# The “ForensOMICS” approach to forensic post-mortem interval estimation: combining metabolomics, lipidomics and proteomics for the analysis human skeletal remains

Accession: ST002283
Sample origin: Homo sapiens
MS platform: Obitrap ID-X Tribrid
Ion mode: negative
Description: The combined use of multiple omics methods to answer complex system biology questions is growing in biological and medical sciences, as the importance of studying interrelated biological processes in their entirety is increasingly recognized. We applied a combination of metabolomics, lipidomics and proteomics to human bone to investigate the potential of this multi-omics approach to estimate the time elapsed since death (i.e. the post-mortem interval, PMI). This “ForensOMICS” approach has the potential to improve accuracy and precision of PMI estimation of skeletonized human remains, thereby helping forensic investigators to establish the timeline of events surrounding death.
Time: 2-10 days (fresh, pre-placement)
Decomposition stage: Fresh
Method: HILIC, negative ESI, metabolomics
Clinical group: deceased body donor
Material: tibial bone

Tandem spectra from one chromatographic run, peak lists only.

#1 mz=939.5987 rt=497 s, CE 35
strong (>30%): 112.985 275.705 497.871 551.529 629.325 715.330 743.603 761.419
medium (5-30%): 97.955 101.007 102.895 150.975 201.912 241.143 310.758 369.923 388.770

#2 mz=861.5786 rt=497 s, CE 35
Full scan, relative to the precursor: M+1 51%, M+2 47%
strong (>30%): 96.959 281.247 801.647 815.637
medium (5-30%): 102.956 120.059 151.112 168.042 169.122 226.787 260.042 299.277 340.872 370.972 485.290 543.341 551.393 624.004 716.129

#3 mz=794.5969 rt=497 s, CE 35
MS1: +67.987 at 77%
strong (>30%): 744.608
medium (5-30%): 111.961 147.003 168.042 315.334 434.077 444.029 479.544 494.062 557.601 613.564 760.661
weak (<5%): 98.883 99.878

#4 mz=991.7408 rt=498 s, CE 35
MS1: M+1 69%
strong (>30%): 112.985 281.247 795.636
medium (5-30%): 108.858 140.872 161.092 166.147 168.041 192.151 199.022 256.947 293.210 295.226 350.098 361.062 403.728 704.979

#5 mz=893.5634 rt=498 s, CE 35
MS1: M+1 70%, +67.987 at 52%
strong (>30%): 893.562
medium (5-30%): 243.054 253.038 271.048 463.271 481.281 507.297 583.313 609.329
weak (<5%): 93.121 125.096 129.947 195.228 223.785 237.727 240.207 312.923 385.024 411.202 465.288 489.288 509.279 535.292

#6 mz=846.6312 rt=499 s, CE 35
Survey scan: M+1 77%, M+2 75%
strong (>30%): 796.638
medium (5-30%): 168.042 252.884 284.158 470.320 694.886
weak (<5%): 99.002 137.051

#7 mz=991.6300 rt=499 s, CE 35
strong (>30%): 112.985 281.247 795.635
medium (5-30%): 114.903 142.138 144.096 157.988 168.984 180.972 193.874 293.210 314.923 369.233 392.910 421.428 437.956 894.259

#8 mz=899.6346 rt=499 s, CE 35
strong (>30%): 831.593
medium (5-30%): 112.985 125.096 187.097 255.232 281.247 763.604
weak (<5%): 261.133 443.192 444.954 617.368 806.917

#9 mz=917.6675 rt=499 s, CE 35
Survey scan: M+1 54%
strong (>30%): 104.928 110.897 111.079 125.097 133.952 146.889 191.880 209.181 252.843 255.232 281.247 426.688 582.833 628.202 638.607 901.867

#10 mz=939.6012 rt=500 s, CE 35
strong (>30%): 112.985 255.231 281.247 433.780 595.201 735.469 743.606 793.373 795.635 893.622
medium (5-30%): 98.871 359.415 405.713

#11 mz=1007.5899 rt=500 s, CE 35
strong (>30%): 112.985 119.921 144.822 147.845 183.188 246.221 255.104 281.247 620.122

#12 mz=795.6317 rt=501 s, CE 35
strong (>30%): 111.081 255.231 281.247 485.346 743.605 749.590
medium (5-30%): 173.081 229.107 247.117 261.304 265.955 274.805 297.128 318.992 326.760 420.744 511.361 633.924 745.608 795.634
weak (<5%): 97.065 104.881 109.983 116.087 120.020

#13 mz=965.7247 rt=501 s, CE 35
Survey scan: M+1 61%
strong (>30%): 112.985 129.113 201.795 223.215 255.231 256.236 281.247 293.210 295.225 295.903 392.293 457.327 828.095 913.571
medium (5-30%): 115.886

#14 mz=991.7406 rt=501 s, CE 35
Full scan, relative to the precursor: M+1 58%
strong (>30%): 112.985 281.247 795.635
medium (5-30%): 112.106 113.986 125.096 156.835 180.972 196.871 213.251 249.853 255.230 295.226 510.451 546.585 764.605 825.516 920.616

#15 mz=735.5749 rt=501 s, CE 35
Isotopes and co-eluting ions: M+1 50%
strong (>30%): 113.024
medium (5-30%): 135.049 156.969 181.140 238.014 281.246 336.330 582.154 599.485 629.518 654.222

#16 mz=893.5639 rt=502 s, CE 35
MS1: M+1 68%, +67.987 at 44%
strong (>30%): 893.563
medium (5-30%): 233.183 245.776 252.164 253.037 271.048 283.283 309.724 490.951 566.268 583.312 609.329 657.346 667.137
weak (<5%): 98.099 115.075 167.159

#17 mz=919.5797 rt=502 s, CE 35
strong (>30%): 609.330 741.604 919.577
medium (5-30%): 115.076 271.048 281.247 432.321 489.287 491.303 507.299 535.294 634.046 873.700
weak (<5%): 96.037 174.034 243.054 253.038 402.760 463.768 502.737 734.706

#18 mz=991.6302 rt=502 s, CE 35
strong (>30%): 112.985 281.247 795.634
medium (5-30%): 180.972 293.210 295.226 297.242 469.937 479.873 587.679 946.341 954.933 955.558

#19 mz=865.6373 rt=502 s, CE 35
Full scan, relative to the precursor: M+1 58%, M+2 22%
strong (>30%): 819.581
medium (5-30%): 104.091 113.136 147.100 626.400 687.487

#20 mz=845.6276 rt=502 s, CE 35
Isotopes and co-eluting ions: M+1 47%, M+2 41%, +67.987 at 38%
strong (>30%): 796.638
medium (5-30%): 165.078 168.042 211.181 247.067 262.876 302.099 407.740 521.084 544.547
weak (<5%): 129.057 148.171

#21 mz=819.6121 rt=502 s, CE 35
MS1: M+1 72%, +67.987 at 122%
strong (>30%): 769.619
medium (5-30%): 168.042 296.303
weak (<5%): 128.105 173.129 643.627 685.328

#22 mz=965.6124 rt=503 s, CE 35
strong (>30%): 112.985 253.215 255.231 281.247 295.226 769.620
medium (5-30%): 148.156 291.195 293.212 297.243 311.073 330.205 441.782

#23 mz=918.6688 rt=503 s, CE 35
strong (>30%): 115.076 125.096 764.609
medium (5-30%): 102.940 102.959 116.079 127.899 167.121 189.004 207.987 243.182 255.231 265.062 281.247 352.139 500.365 525.378 526.380 667.716 668.772 706.372 891.597

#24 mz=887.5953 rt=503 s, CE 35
strong (>30%): 96.959 98.908 102.956 155.865 155.891 161.972 198.023 281.246 309.930 315.184 456.480 463.513 481.262 605.925 769.619

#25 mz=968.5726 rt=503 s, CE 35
strong (>30%): 107.086 108.897 142.989 144.843 160.986 189.986 378.208 472.937

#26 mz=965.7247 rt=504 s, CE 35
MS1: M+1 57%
strong (>30%): 112.985 255.231 281.246 769.620
medium (5-30%): 144.076 152.024 276.122 291.194 293.209 295.226 297.242 353.323 354.727 454.999 472.744 739.944 809.393 842.325 859.440

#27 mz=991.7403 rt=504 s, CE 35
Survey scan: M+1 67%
strong (>30%): 112.985 281.247 295.226
medium (5-30%): 136.897 218.173 293.210 297.241 520.454 637.599 714.236 723.261 741.154 754.516 758.390 795.638

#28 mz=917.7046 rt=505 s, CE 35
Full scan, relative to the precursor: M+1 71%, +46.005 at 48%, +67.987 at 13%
strong (>30%): 115.076 125.096 255.231 281.247 763.606
medium (5-30%): 187.096 261.133 273.999 287.164 295.750 359.330 369.050 499.362 525.377 661.617 816.114 853.651 871.667 917.703
weak (<5%): 180.188 191.994

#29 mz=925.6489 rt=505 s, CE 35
strong (>30%): 857.608
medium (5-30%): 107.875 108.036 112.138 112.985 121.146 125.097 199.113 281.246 315.289 322.117 373.203 381.253 455.045 525.379 593.047 611.887 618.068 633.827

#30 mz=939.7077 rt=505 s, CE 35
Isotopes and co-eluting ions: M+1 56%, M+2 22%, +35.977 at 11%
strong (>30%): 191.206 203.992 227.200 253.216 255.232 281.246 372.341 761.422 893.620
medium (5-30%): 98.014 135.006

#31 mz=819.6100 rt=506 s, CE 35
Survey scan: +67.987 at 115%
strong (>30%): 769.619
medium (5-30%): 128.083 168.042 190.879 221.878 226.034 313.246 320.269 342.951 395.072 429.944

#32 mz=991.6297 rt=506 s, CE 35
strong (>30%): 112.985 281.247 295.227 795.629
medium (5-30%): 151.141 174.899 189.952 194.923 231.262 304.185 325.199 424.690 712.572 879.067

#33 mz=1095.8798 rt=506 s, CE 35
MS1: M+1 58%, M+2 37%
strong (>30%): 125.097 174.955 242.252 243.122 255.232 269.970 281.248 282.250 347.038 441.265 465.749 499.363 501.368 513.509 764.611 765.612 893.565
medium (5-30%): 142.841

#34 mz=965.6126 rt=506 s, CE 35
strong (>30%): 112.985 255.231 281.247 458.298
medium (5-30%): 112.139 115.075 116.151 121.851 148.029 154.084 163.150 216.110 271.213 495.305

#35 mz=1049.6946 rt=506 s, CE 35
strong (>30%): 368.412 432.067 435.662 682.358 946.853 1022.191

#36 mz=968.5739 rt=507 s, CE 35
strong (>30%): 112.985 173.867 186.066 260.006 292.302 621.034 832.595
medium (5-30%): 121.947

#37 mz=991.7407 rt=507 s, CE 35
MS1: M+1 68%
strong (>30%): 112.985 281.247
medium (5-30%): 104.131 138.078 234.855 257.128 279.229 291.195 293.211 295.226 361.316 395.064 585.423 813.187

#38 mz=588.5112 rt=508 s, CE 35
strong (>30%): 163.099 182.217 388.297 399.878 560.864 561.763

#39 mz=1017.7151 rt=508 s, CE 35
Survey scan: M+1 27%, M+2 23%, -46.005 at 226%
strong (>30%): 106.064 112.985 114.976 116.870 142.838 142.891 150.990 197.989 201.247 281.247 296.936 448.304 476.303 653.534 678.870 721.333 937.294

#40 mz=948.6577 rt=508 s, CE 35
strong (>30%): 125.096 159.088 187.097 253.146 255.231 277.015 281.246 291.336 332.721 357.109 493.088 494.926 499.362 522.947 535.192 690.055 740.082 763.606 829.758 880.604
medium (5-30%): 120.961 172.218 182.942 218.765 278.038
